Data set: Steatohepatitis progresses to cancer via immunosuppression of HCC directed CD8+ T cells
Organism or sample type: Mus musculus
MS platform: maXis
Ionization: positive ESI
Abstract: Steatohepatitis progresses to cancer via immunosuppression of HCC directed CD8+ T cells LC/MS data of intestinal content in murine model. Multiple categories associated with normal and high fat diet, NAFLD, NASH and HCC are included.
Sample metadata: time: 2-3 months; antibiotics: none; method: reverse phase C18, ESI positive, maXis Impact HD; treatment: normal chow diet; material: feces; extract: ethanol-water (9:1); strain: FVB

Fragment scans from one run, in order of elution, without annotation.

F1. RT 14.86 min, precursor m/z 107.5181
strong (>30%): 84.0161 86.0074 87.0044 93.0207 95.0115
medium (5-30%): 77.0026 82.9836 86.0271 88.9505 96.0106 97.9588 98.0141 102.0254 104.0143

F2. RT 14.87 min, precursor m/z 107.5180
strong (>30%): 86.0097 93.0214 95.0138
medium (5-30%): 75.0114 84.0187 87.0043 88.9523 94.0249 96.0131 98.0177 104.0407
weak (<5%): 90.9046 98.9470

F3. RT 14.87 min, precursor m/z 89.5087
strong (>30%): 87.0059
medium (5-30%): 78.0009 86.0080

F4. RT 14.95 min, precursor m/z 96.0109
strong (>30%): 87.0058 96.0113
medium (5-30%): 78.0009 86.0081 90.9493

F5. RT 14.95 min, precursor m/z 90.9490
strong (>30%): 87.0058
medium (5-30%): 90.9480

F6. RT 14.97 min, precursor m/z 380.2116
strong (>30%): 355.1939
medium (5-30%): 95.0850 100.9727 111.0570 126.8775 139.9909 149.0113 151.9917 155.9726 205.7941 225.8675 238.0721 276.8659 276.9016 293.1102 296.0522 307.1295 308.3490 334.1520 335.1486 337.1791 339.1819 339.2176 345.2231 356.1931 357.1879 359.8882 375.1822

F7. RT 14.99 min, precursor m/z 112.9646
strong (>30%): 90.9490 97.0107 98.0086 106.0151
medium (5-30%): 80.9697 88.0073 88.0263 88.9541 89.0036 92.9552 93.0233 97.9697 99.0071 100.9438 107.0138 108.9567 109.0210
weak (<5%): 98.9595 102.0105 110.0157

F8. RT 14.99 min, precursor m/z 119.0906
strong (>30%): 85.0116 86.9096 89.0135 89.9504 90.9495 91.0528 93.0200 94.9459 97.9536 99.9474 99.9617 107.0247 109.9462 113.9466 113.9632 116.9749
medium (5-30%): 96.9277 100.9415 111.9679

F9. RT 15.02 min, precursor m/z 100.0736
strong (>30%): 87.0059 96.0109
medium (5-30%): 78.0008 90.9498
weak (<5%): 97.0094
